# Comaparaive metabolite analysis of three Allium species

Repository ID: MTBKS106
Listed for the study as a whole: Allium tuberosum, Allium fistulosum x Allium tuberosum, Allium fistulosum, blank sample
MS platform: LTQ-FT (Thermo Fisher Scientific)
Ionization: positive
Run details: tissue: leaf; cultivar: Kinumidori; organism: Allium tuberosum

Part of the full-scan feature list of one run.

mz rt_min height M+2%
235.181 27.83 3.1e5 -
241.074 27.89 5.0e5 -
282.101 27.92 1.7e5 -
789.335 27.95 6.0e5 8
241.074 28.10 4.7e5 -
235.181 28.14 3.0e5 -
235.181 28.20 3.0e5 -
241.074 28.26 4.8e5 -
241.074 28.45 5.1e5 -
235.180 28.51 3.2e5 -
282.101 28.51 1.8e5 -
235.181 28.58 2.7e5 -
487.218 28.61 6.6e5 -
241.075 28.80 4.6e5 -
235.180 29.04 3.2e5 -
235.181 29.11 3.1e5 -
589.322 29.11 1.9e5 -
241.075 29.14 5.4e5 -
241.074 29.29 5.5e5 -
241.074 29.38 5.6e5 -
315.093 29.38 4.2e5 -
457.116 29.56 2.0e5 -
241.074 29.59 5.5e5 -
235.181 29.59 2.9e5 -
163.024 29.71 5.1e5 -
325.041 29.71 1.5e5 -
204.051 29.74 3.8e5 -
757.385 29.80 1.3e6 7
163.025 29.80 1.2e6 8
811.304 29.80 6.1e5 -
474.142 29.80 5.8e5 -
784.345 29.80 5.7e5 -
595.250 29.80 4.7e5 -
774.412 29.80 3.1e5 -
973.439 29.80 2.9e5 -
1189.492 29.80 2.8e5 15
1135.574 29.80 2.0e5 -
447.182 29.80 1.9e5 -
1163.035 29.80 1.9e5 -
204.051 29.83 5.0e5 13
325.042 29.83 5.0e5 32
163.025 29.83 2.8e5 -
235.180 29.86 3.0e5 -
235.180 29.94 2.4e5 -
376.039 29.97 3.9e5 -
241.074 30.03 5.2e5 -
241.074 30.15 5.3e5 -
235.180 30.15 2.8e5 -
235.181 30.21 2.4e5 -
241.074 30.24 5.9e5 -
235.181 30.24 2.8e5 -
224.012 30.24 1.4e5 -
163.025 30.27 1.4e5 -
241.074 30.33 5.7e5 16
235.180 30.33 2.9e5 -
619.263 30.45 1.9e5 -
241.075 30.63 6.2e5 -
235.181 30.63 2.7e5 -
241.074 30.74 6.1e5 -
235.180 30.77 3.0e5 -
224.012 30.83 1.4e5 -
235.180 30.92 2.9e5 -
241.074 30.97 6.4e5 -
235.180 31.12 3.0e5 -
224.012 31.15 1.5e5 -
241.074 31.24 6.7e5 -
241.075 31.40 5.2e5 -
872.292 31.46 2.8e5 -
872.091 31.46 2.1e5 -
241.074 31.49 6.9e5 -
235.181 31.49 3.2e5 -
872.492 31.49 2.6e5 -
872.693 31.52 1.6e5 -
315.093 31.65 6.6e5 -
235.181 31.71 3.3e5 -
601.158 31.74 3.5e5 -
564.266 31.74 2.7e5 -
393.103 31.74 2.2e5 -
411.114 31.74 2.0e5 -
224.012 31.74 1.4e5 -
241.074 31.77 6.5e5 -
282.101 31.77 2.9e5 -
523.238 31.92 3.7e5 -
163.025 31.92 2.9e5 -
235.180 31.92 2.8e5 -
577.158 31.92 2.2e5 -
540.265 31.92 1.6e5 -
204.051 31.95 1.5e5 -
204.051 31.98 1.5e5 -
241.075 32.01 5.2e5 -
211.028 32.01 1.9e5 -
810.417 32.31 7.1e5 -
235.180 32.34 3.1e5 -
211.028 32.37 4.1e5 12
252.055 32.37 1.5e5 -
351.979 32.37 1.5e5 -
223.064 32.43 1.5e5 -
315.093 32.52 7.5e5 -
241.074 32.52 6.8e5 17
224.012 32.52 1.5e5 -
241.074 32.70 7.3e5 -
1027.843 32.74 4.6e5 -
1028.094 32.74 3.9e5 -
224.012 32.74 1.5e5 -
1028.595 32.74 1.5e5 -
235.181 32.78 2.9e5 -
1028.344 32.78 2.5e5 -
1027.342 32.78 2.1e5 -
1027.592 32.85 4.3e5 -
224.012 32.89 1.7e5 -
380.032 32.92 2.0e5 -
235.180 33.00 3.2e5 -
211.028 33.03 1.9e5 -
235.181 33.07 3.3e5 -
316.093 33.07 1.9e5 -
224.012 33.27 1.8e5 -
315.094 33.45 8.3e5 -
282.101 33.48 3.2e5 -
235.181 33.59 3.3e5 -
241.074 33.62 7.9e5 -
1046.580 33.62 1.6e5 -
235.181 33.70 2.7e5 -
224.012 33.73 1.4e5 -
315.093 33.83 8.6e5 -
241.074 33.83 8.0e5 -
224.012 33.86 1.6e5 -
559.216 33.89 1.9e5 -
325.042 33.89 1.4e5 29
223.064 33.98 1.7e5 -
224.012 34.11 1.6e5 -
315.093 34.14 9.6e5 -
235.181 34.14 3.2e5 -
223.064 34.14 1.4e5 -
235.181 34.21 3.0e5 -
282.101 34.21 2.9e5 -
316.285 34.37 2.5e5 -
534.053 34.37 1.6e5 -
243.071 34.40 1.4e5 -
389.113 34.49 3.7e5 -
1004.320 34.49 3.6e5 -
1005.072 34.49 2.3e5 -
1340.430 34.49 2.0e5 -
223.064 34.49 1.9e5 -
814.441 34.49 1.9e5 -
814.842 34.49 1.6e5 -
241.075 34.53 9.4e5 -
1338.426 34.53 5.0e5 -
1004.570 34.53 4.2e5 -
378.035 34.53 4.1e5 -
1017.800 34.53 3.4e5 -
1018.050 34.53 3.3e5 -
814.641 34.53 2.2e5 -
1018.552 34.53 1.7e5 -
1004.069 34.53 1.6e5 -
235.181 34.56 3.8e5 -
1017.549 34.56 1.6e5 -
315.093 34.59 1.1e6 -
241.074 34.59 1.0e6 -
316.093 34.59 2.4e5 -
264.090 34.59 1.5e5 -
282.101 34.62 3.9e5 -
224.012 34.62 2.0e5 -
235.181 34.68 3.6e5 -
332.280 34.71 5.6e5 -
243.071 34.77 1.5e5 -
317.090 34.77 1.4e5 -
223.064 34.89 1.6e5 -
224.012 34.97 1.7e5 -
223.064 35.11 1.7e5 -
235.181 35.21 2.9e5 -
241.075 35.24 8.5e5 -
282.101 35.27 3.7e5 -
1215.131 35.27 2.5e5 -
1201.651 35.27 2.1e5 -
972.306 35.27 2.0e5 -
241.074 35.30 9.7e5 -
972.706 35.30 3.2e5 -
972.506 35.30 3.0e5 -
1215.381 35.30 2.9e5 -
1215.882 35.30 1.7e5 -
973.107 35.30 1.6e5 -
264.090 35.30 1.5e5 -
1201.902 35.34 2.9e5 -
972.907 35.34 2.3e5 -
315.093 35.37 1.1e6 -
241.075 35.40 8.0e5 -
559.216 35.43 1.6e5 -
282.101 35.50 3.1e5 -
224.012 35.53 1.7e5 -
318.300 35.59 1.0e6 -
235.181 35.62 3.2e5 -
223.064 35.64 1.5e5 -
241.075 35.67 7.7e5 -
264.090 35.67 1.4e5 -
224.012 35.70 1.7e5 -
223.064 35.73 1.4e5 -
315.093 35.79 1.2e6 -
235.180 35.83 3.6e5 -
378.035 35.89 4.1e5 -
317.090 35.92 1.6e5 -
